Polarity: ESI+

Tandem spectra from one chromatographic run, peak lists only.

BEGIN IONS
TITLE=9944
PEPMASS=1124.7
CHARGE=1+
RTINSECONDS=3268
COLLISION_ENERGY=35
994.6 8
995.6 6
1037.6 3
1038.7 3
1065.6 100
1066.6 82
1095.6 4
1096.6 3
1105.6 23
1106.6 25
END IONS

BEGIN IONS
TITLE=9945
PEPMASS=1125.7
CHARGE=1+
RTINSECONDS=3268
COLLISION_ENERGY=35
995.6 9
996.7 6
1039.7 4
1066.0 16
1066.7 78
1067.6 100
1097.8 5
1106.6 21
1107.7 24
END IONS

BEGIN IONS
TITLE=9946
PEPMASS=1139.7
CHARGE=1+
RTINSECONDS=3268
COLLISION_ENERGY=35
1010.5 5
1081.0 12
1081.6 100
1121.6 44
END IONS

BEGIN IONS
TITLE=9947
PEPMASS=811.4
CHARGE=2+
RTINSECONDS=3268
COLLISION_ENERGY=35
666.2 13
680.1 52
681.0 11
722.7 13
736.6 100
737.5 26
788.2 17
793.7 7
1164.6 13
1165.6 14
END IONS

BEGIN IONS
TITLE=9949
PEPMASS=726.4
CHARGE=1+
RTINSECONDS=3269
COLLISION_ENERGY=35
387.9 4
424.5 16
595.3 9
607.3 9
608.2 4
609.4 100
629.3 4
664.7 8
709.6 5
716.4 4
END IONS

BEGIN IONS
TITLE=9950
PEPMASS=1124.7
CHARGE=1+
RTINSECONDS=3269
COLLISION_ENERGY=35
994.6 9
995.7 7
1037.6 3
1038.7 4
1065.7 100
1066.6 95
1095.7 3
1096.7 3
1105.7 24
1106.7 24
END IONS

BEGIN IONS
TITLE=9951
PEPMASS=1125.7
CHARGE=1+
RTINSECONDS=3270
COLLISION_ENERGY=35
995.7 7
996.7 8
1039.7 4
1066.1 14
1066.9 65
1067.7 100
1097.7 4
1106.7 14
1107.7 29
END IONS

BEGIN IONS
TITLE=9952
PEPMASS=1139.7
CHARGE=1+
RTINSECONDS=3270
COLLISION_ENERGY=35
1010.5 5
1081.6 100
1121.6 38
END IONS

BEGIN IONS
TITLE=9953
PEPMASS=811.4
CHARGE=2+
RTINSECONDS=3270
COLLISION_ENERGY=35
666.1 14
680.1 49
681.0 9
722.6 13
736.6 100
737.5 18
788.2 20
1065.5 7
1164.5 16
1165.6 10
END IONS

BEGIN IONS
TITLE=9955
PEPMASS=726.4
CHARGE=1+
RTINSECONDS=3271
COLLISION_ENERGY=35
361.3 10
487.3 15
579.7 6
609.2 100
622.2 6
639.5 15
646.0 7
654.1 6
707.6 7
708.3 8
END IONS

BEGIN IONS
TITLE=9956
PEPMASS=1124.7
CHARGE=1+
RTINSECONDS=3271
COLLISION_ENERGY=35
994.8 5
995.7 6
1038.7 4
1065.7 46
1066.6 100
1105.7 11
1106.7 26
END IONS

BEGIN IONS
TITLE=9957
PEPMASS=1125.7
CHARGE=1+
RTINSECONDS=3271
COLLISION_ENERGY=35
995.1 4
995.7 7
996.7 5
1038.7 4
1039.7 4
1066.1 22
1066.7 100
1067.6 77
1106.6 27
1107.7 22
END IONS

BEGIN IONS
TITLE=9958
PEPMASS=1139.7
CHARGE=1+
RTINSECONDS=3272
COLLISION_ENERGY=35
1010.5 4
1053.7 3
1081.0 12
1081.7 100
1111.6 3
1121.6 42
END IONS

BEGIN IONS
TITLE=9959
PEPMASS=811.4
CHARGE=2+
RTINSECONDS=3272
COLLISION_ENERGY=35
666.1 12
680.2 50
680.9 11
722.7 11
736.3 41
737.0 100
788.3 19
794.0 7
1164.5 13
1165.5 17
END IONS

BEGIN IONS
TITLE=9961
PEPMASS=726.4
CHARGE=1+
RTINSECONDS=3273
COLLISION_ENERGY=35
220.0 7
333.1 6
543.3 4
560.5 4
608.3 18
609.3 100
647.6 5
669.6 10
681.5 8
708.7 4
END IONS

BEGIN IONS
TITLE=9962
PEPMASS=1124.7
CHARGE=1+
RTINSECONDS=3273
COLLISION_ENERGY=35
994.6 7
995.7 8
1037.6 3
1038.7 5
1065.7 100
1066.7 100
1095.6 4
1096.7 4
1105.7 21
1106.7 25
END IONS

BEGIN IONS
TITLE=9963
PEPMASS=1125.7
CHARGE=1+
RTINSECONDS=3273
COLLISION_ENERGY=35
995.6 5
996.7 6
1039.7 3
1066.6 69
1067.6 100
1097.6 4
1106.7 14
1107.7 27
END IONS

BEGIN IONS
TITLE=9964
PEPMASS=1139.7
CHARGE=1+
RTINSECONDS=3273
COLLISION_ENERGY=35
1010.6 4
1081.6 100
1121.6 38
END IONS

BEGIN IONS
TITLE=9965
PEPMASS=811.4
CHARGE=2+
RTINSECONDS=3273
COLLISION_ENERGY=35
665.9 10
680.1 68
681.0 12
722.7 17
736.3 64
737.1 100
787.8 10
788.5 18
1164.6 20
1165.6 15
END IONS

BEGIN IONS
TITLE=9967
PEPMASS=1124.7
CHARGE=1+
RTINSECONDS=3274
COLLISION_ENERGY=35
994.6 5
995.7 8
1038.6 4
1065.6 48
1066.6 100
1096.7 4
1105.6 12
1106.6 24
END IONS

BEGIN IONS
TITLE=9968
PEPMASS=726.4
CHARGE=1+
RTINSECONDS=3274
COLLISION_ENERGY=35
239.2 12
351.3 9
509.3 16
531.8 9
608.5 52
609.2 100
616.7 10
637.7 17
665.8 17
708.6 36
END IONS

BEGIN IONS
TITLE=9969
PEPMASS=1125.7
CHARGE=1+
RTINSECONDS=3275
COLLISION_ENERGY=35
995.6 5
996.6 6
1066.6 62
1067.6 100
1097.8 4
1106.7 13
1107.7 26
END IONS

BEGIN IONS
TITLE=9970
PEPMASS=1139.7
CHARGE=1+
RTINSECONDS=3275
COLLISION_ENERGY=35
1010.6 4
1081.6 100
1121.7 36
END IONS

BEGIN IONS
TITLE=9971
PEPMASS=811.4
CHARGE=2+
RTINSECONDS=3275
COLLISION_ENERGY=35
680.1 54
681.1 8
722.7 10
736.6 100
737.5 13
787.7 10
788.6 14
793.2 8
1164.5 15
1165.6 10
END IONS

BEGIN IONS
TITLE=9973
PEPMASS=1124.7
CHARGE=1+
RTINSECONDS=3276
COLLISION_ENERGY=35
994.6 9
995.6 7
1037.7 3
1038.7 4
1065.6 100
1066.6 93
1095.6 4
1096.6 4
1105.6 25
1106.7 25
END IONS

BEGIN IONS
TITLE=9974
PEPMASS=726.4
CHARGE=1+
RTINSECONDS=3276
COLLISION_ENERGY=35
311.4 4
389.0 4
470.2 4
483.8 6
609.2 100
613.2 4
634.5 5
646.9 6
680.6 5
707.6 17
END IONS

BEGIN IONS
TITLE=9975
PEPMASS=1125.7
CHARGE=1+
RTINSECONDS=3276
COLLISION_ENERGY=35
995.7 8
996.6 6
1038.7 3
1066.1 20
1066.7 99
1067.7 100
1096.6 3
1097.7 4
1106.7 26
1107.7 25
END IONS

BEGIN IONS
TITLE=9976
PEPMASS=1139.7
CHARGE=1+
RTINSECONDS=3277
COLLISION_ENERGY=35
1010.5 4
1053.6 4
1081.6 100
1121.6 40
END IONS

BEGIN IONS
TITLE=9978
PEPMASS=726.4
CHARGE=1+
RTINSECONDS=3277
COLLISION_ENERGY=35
328.4 6
375.4 5
384.3 5
437.9 5
516.7 5
578.5 5
609.2 100
679.6 8
697.7 5
707.6 13
END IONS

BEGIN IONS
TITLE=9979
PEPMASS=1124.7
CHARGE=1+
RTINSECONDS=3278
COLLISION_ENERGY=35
994.6 8
995.6 6
1037.6 4
1065.7 100
1066.7 93
1095.6 4
1096.7 5
1105.7 22
1106.7 24
END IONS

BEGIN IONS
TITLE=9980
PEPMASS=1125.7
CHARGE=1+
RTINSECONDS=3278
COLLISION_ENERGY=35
995.6 7
996.7 3
1065.8 7
1066.7 100
1067.6 45
1096.6 3
1106.7 24
1107.7 13
END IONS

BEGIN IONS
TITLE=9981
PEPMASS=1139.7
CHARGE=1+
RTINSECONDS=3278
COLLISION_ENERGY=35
1010.6 4
1081.5 100
1121.6 40
END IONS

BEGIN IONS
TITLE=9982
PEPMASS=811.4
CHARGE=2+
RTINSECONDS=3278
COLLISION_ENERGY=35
666.6 8
680.2 43
723.1 8
736.7 100
737.6 16
787.9 9
788.6 15
1065.5 7
1164.6 12
1165.6 9
END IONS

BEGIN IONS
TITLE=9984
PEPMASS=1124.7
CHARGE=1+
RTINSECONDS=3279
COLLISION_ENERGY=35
994.7 6
995.6 8
1038.7 4
1065.7 82
1066.7 100
1105.6 16
1106.6 24
END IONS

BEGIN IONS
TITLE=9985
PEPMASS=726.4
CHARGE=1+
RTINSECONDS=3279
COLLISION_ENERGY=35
282.3 8
317.4 7
372.3 7
388.1 18
473.2 8
577.2 10
609.4 100
689.2 7
707.7 36
708.6 20
END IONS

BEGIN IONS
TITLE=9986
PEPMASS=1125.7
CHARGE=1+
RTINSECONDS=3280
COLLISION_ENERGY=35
995.6 8
996.7 6
1038.6 5
1039.7 3
1066.0 15
1066.8 100
1067.7 92
1096.7 4
1106.6 26
1107.8 26
END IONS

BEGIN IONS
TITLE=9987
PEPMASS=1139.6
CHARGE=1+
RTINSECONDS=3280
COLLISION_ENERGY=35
1010.6 3
1053.6 3
1080.9 9
1081.6 100
1121.6 39
END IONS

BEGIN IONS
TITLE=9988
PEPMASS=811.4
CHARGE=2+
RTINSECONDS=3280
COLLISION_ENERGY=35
666.1 9
679.8 21
680.6 33
722.4 7
736.6 100
737.5 16
788.2 14
1065.5 6
1164.5 12
1165.6 11
END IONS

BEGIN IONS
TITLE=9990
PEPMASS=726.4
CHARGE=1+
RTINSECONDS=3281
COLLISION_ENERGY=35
371.3 9
512.4 5
524.5 8
525.7 9
561.5 5
579.4 6
608.3 18
609.3 100
641.5 7
709.1 12
END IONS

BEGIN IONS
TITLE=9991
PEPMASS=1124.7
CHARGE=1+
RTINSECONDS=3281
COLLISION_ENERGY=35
994.6 4
995.6 7
1038.6 4
1065.7 66
1066.6 100
1096.8 3
1105.7 16
1106.7 26
END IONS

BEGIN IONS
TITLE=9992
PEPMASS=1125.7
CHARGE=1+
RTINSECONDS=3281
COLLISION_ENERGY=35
995.6 6
996.7 5
1038.6 3
1066.6 100
1067.6 71
1096.7 3
1106.7 24
1107.7 20
END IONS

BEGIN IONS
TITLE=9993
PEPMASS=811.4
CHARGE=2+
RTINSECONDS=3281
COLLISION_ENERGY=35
666.1 12
680.2 54
681.1 10
722.8 12
736.7 100
737.6 21
788.4 13
794.0 6
1164.6 12
1165.6 14
END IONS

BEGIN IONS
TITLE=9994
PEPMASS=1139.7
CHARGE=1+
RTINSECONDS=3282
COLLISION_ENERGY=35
1010.5 3
1011.6 4
1054.6 3
1081.6 90
1082.6 100
1121.6 33
1122.6 43
END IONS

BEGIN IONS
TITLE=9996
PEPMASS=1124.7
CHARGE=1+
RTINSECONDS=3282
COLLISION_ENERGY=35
994.7 7
995.7 7
1038.6 4
1065.7 87
1066.7 100
1095.7 3
1096.7 3
1105.7 20
1106.6 27
END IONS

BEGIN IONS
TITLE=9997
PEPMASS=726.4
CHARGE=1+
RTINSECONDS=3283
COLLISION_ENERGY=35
310.5 5
429.4 5
550.3 5
558.6 11
595.0 5
608.3 11
609.4 100
683.5 6
707.8 20
708.7 5
END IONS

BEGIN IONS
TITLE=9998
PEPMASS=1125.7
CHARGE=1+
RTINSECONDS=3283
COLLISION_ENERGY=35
995.7 8
996.7 4
1038.6 4
1066.1 21
1066.7 100
1067.7 57
1096.6 4
1106.6 28
1107.7 14
END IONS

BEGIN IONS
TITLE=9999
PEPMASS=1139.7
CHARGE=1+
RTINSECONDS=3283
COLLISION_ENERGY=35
1010.5 5
1081.6 100
1121.7 33
END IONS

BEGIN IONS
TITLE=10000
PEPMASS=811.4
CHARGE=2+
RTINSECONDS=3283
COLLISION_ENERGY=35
666.5 9
680.2 56
681.2 12
722.7 13
736.7 100
737.6 21
788.5 15
793.6 10
1164.5 14
1165.6 18
END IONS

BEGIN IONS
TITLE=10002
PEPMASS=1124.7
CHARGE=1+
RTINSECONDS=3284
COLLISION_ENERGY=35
994.6 8
995.6 6
1037.7 4
1065.7 100
1066.6 89
1105.7 23
1106.7 24
END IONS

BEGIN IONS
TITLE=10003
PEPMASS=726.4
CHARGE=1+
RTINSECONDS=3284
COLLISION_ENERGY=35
513.3 10
541.8 7
609.3 100
618.1 7
627.5 14
629.3 7
637.3 6
680.0 6
694.1 7
707.4 16
END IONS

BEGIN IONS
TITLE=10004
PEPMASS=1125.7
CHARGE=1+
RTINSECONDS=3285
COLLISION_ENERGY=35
995.6 5
996.6 4
1038.6 3
1066.6 100
1067.6 66
1096.7 3
1106.7 24
1107.8 16
END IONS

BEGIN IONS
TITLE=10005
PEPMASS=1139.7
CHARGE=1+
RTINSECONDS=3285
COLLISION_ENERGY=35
1010.7 5
1081.6 100
1111.6 3
1121.0 3
1121.7 36
END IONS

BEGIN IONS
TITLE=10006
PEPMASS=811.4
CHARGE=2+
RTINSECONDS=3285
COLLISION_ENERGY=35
666.2 14
679.8 19
680.5 57
722.9 17
728.1 9
736.3 36
737.1 100
788.3 22
1164.5 11
1165.6 18
END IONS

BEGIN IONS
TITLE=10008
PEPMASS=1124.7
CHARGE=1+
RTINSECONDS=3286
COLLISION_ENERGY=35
994.6 6
995.6 7
1038.8 4
1065.7 90
1066.7 100
1095.6 4
1096.7 4
1105.7 21
1106.7 27
END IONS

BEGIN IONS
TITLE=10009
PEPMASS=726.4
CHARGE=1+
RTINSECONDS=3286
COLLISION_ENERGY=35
336.4 8
473.4 5
514.2 13
591.7 5
601.6 5
608.7 9
609.5 100
652.0 6
700.4 5
708.5 9
END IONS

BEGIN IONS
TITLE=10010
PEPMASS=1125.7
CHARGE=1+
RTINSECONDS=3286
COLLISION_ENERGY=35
995.6 7
996.7 5
1038.7 4
1066.2 22
1066.9 100
1067.7 52
1096.7 3
1106.7 26
1107.6 17
END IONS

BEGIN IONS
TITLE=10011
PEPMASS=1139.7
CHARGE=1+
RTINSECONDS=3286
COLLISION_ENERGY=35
1010.6 3
1081.6 100
1121.6 42
END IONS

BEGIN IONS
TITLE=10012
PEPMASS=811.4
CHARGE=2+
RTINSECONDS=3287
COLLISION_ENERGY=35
666.2 11
679.8 20
680.5 34
722.6 14
736.6 100
737.4 22
788.1 16
1164.5 16
1165.6 13
1222.6 7
END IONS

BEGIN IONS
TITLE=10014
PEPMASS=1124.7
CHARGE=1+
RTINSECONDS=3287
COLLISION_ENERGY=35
994.5 6
995.5 8
1037.7 3
1038.7 4
1065.7 76
1066.6 100
1096.8 4
1105.7 17
1106.7 26
END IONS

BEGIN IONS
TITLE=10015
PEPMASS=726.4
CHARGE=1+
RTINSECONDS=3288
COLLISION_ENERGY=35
408.7 7
545.5 4
556.2 7
607.3 6
609.3 100
621.3 4
640.6 5
680.6 6
707.6 17
708.3 7
END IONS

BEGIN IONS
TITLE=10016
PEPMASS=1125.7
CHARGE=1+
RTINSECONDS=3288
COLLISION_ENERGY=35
995.6 8
996.6 5
1038.7 3
1065.9 13
1066.7 100
1067.6 81
1096.6 3
1097.7 3
1106.7 27
1107.6 22
END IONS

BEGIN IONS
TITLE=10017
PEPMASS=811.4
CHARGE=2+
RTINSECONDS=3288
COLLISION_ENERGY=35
666.0 11
680.1 46
681.0 11
722.4 6
723.1 10
736.7 100
737.5 15
788.2 14
1164.6 16
1165.5 12
END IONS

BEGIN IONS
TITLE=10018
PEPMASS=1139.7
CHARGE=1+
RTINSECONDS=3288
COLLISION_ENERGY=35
1010.6 4
1053.6 3
1081.6 100
1121.1 6
1121.7 34
END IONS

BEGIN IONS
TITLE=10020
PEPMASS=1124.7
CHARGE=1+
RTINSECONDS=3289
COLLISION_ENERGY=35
994.6 6
995.6 7
1038.7 5
1065.7 78
1066.6 100
1096.6 4
1105.7 14
1106.6 25
END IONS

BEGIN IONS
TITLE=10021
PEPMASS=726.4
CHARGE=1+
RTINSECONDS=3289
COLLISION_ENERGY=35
503.1 8
514.3 7
576.9 22
583.7 12
609.2 100
623.4 10
640.5 8
681.5 7
692.9 11
707.6 17
END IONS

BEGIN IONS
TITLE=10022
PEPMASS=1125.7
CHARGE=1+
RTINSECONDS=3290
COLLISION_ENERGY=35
995.6 8
996.6 6
1039.7 4
1066.6 87
1067.6 100
1097.7 3
1106.7 20
1107.7 28
END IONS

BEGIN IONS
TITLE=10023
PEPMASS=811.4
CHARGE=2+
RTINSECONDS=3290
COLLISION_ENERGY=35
666.1 13
680.1 47
680.9 7
722.7 15
736.6 100
737.4 19
788.1 18
793.2 7
1164.5 18
1165.6 9
END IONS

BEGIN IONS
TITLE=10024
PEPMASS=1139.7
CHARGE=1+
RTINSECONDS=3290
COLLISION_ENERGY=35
1010.7 4
1053.6 3
1081.6 100
1121.6 36
END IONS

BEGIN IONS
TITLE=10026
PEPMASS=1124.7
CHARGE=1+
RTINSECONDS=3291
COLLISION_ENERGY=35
995.6 7
1038.6 4
1065.7 48
1066.6 100
1096.8 4
1105.7 10
1106.7 26
END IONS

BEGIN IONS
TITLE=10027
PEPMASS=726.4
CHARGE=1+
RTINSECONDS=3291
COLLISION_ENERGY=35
277.1 6
413.7 19
457.8 9
468.4 7
473.5 11
507.7 6
608.5 30
609.3 100
690.2 14
708.9 16
END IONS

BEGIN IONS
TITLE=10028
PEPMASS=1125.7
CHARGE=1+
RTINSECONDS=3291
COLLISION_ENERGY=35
995.7 7
996.7 6
1038.5 5
1039.7 4
1065.9 11
1066.7 100
1067.7 88
1096.6 4
1106.6 26
1107.7 22
END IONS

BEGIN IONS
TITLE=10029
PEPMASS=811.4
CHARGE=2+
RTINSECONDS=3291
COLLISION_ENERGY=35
666.1 12
680.1 43
681.0 11
722.7 15
736.6 100
737.5 20
788.2 18
793.2 10
1164.6 14
1165.6 13
END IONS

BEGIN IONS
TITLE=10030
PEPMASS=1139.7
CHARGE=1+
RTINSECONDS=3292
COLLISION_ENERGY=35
1010.7 3
1053.6 4
1081.5 100
1121.6 36
END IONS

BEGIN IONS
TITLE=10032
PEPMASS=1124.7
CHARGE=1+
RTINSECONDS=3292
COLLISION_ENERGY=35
863.5 3
994.5 7
995.6 6
1037.6 3
1038.6 3
1065.7 100
1066.6 87
1096.7 3
1105.7 23
1106.7 22
END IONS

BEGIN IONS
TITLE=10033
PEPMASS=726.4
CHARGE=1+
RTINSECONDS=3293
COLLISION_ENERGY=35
527.4 6
557.4 5
595.3 6
608.2 8
609.3 100
654.3 6
707.7 9
708.5 7
710.5 6
720.4 5
END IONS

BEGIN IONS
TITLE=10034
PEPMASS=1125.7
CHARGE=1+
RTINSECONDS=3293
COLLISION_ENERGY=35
995.7 8
996.6 6
1038.8 4
1039.7 3
1066.2 26
1066.8 100
1067.7 86
1097.8 4
1106.6 27
1107.7 23
END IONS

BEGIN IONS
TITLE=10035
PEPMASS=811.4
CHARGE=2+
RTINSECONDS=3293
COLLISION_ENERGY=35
666.2 11
680.1 55
681.0 8
723.0 10
736.6 100
737.5 24
787.8 8
788.6 21
1164.6 14
1165.5 14
END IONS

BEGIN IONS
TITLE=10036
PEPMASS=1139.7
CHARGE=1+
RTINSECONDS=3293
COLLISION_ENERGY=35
1010.6 4
1053.6 4
1081.1 15
1081.7 100
1111.6 3
1121.6 46
END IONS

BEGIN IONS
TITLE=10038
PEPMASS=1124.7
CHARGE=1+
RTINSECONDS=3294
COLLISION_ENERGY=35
994.6 5
995.6 7
1038.6 6
1065.6 84
1066.6 100
1105.7 19
1106.6 27
END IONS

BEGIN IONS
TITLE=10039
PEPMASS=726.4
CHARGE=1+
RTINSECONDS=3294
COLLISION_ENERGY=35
249.1 7
509.6 5
550.6 5
557.5 6
609.2 100
613.5 8
636.6 6
637.4 8
698.2 7
707.4 13
END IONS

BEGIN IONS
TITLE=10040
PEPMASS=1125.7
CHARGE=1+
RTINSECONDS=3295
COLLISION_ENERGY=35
995.6 6
996.7 5
1066.6 100
1067.6 74
1096.6 4
1106.7 23
1107.6 21
END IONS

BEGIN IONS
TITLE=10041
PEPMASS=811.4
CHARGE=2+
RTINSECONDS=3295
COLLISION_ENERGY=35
666.1 12
680.1 45
681.0 8
722.7 12
736.6 100
737.5 14
788.3 18
793.3 7
1164.6 14
1165.6 11
END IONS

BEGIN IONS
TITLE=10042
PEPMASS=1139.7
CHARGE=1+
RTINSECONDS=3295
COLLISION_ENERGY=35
1010.5 5
1053.7 3
1081.0 12
1081.7 100
1111.8 3
1121.7 44
END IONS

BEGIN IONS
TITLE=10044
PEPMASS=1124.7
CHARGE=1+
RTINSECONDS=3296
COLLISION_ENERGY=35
994.5 5
995.7 7
1037.9 3
1038.8 3
1065.6 52
1066.6 100
1096.8 4
1105.8 14
1106.7 21
END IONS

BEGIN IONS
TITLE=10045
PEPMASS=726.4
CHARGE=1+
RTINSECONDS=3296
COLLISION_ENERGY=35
351.2 5
417.2 7
472.2 5
475.1 6
609.1 100
639.7 5
651.1 5
694.4 8
707.8 6
708.9 7
END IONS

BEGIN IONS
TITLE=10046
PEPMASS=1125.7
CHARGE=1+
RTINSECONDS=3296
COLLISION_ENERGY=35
995.6 7
996.6 7
1039.7 4
1066.5 77
1067.6 100
1097.7 4
1106.6 17
1107.7 26
END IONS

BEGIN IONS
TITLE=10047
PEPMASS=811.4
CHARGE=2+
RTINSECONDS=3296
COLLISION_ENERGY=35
666.2 12
680.2 47
681.0 14
723.1 13
736.8 100
737.6 20
788.3 19
793.7 8
1164.4 9
1165.5 15
END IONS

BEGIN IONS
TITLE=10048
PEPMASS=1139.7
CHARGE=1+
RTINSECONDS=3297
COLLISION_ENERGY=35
1010.5 4
1081.0 18
1081.6 100
1111.6 4
1121.6 45
END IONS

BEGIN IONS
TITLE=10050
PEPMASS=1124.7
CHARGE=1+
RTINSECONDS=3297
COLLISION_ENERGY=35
994.6 6
995.6 7
1038.7 4
1065.7 74
1066.7 100
1105.6 14
1106.7 27
END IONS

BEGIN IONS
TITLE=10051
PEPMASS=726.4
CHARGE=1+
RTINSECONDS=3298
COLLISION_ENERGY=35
304.4 10
358.0 11
451.4 12
593.1 18
608.3 24
609.3 100
696.8 36
707.6 33
708.3 19
726.0 11
END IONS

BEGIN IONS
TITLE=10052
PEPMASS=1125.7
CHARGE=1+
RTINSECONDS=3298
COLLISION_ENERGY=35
995.6 4
996.7 6
1039.7 4
1065.9 7
1066.8 73
1067.7 100
1097.7 4
1106.8 13
1107.8 29
END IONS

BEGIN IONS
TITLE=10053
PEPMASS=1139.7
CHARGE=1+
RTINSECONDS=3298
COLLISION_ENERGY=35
1010.6 4
1053.7 3
1081.6 100
1121.6 38
END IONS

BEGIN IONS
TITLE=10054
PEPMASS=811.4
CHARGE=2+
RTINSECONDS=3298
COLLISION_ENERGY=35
666.1 17
679.9 31
680.5 50
722.6 18
736.3 67
737.0 100
788.3 27
793.7 12
1164.6 22
1165.6 16
END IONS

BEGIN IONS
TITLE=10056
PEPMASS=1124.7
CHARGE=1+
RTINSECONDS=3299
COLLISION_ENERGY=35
994.6 7
995.6 7
1037.7 3
1038.7 4
1065.7 96
1066.6 100
1095.6 3
1096.7 4
1105.7 23
1106.7 26
END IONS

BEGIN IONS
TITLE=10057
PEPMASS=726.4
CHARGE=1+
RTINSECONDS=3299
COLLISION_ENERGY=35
367.1 13
379.5 27
426.1 18
440.2 10
518.5 10
608.3 12
609.3 100
612.4 27
629.7 8
708.9 31
END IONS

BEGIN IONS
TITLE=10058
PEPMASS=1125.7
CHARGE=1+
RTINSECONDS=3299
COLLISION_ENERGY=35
995.5 9
996.7 6
1038.6 4
1039.7 4
1065.9 14
1066.7 100
1067.6 88
1096.7 4
1106.6 26
1107.7 27
END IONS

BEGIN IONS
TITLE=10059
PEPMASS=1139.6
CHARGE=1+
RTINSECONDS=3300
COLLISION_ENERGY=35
1010.7 5
1081.0 11
1081.7 100
1111.7 4
1121.6 43
END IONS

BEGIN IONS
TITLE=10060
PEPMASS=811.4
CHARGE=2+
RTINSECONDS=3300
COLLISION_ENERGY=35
666.2 15
680.3 89
722.8 16
728.1 10
736.5 69
737.1 100
788.3 23
793.7 12
1164.6 14
1165.6 21
END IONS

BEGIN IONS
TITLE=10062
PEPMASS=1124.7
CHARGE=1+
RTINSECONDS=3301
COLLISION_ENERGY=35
994.6 8
995.7 6
1037.7 3
1038.7 3
1065.7 100
1066.7 81
1095.7 4
1105.7 21
1106.7 20
END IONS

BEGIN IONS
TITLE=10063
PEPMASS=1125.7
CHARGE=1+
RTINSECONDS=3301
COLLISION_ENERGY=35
995.7 6
996.7 6
1038.7 4
1039.7 3
1066.6 89
1067.6 100
1096.6 3
1097.6 4
1106.6 18
1107.8 26
END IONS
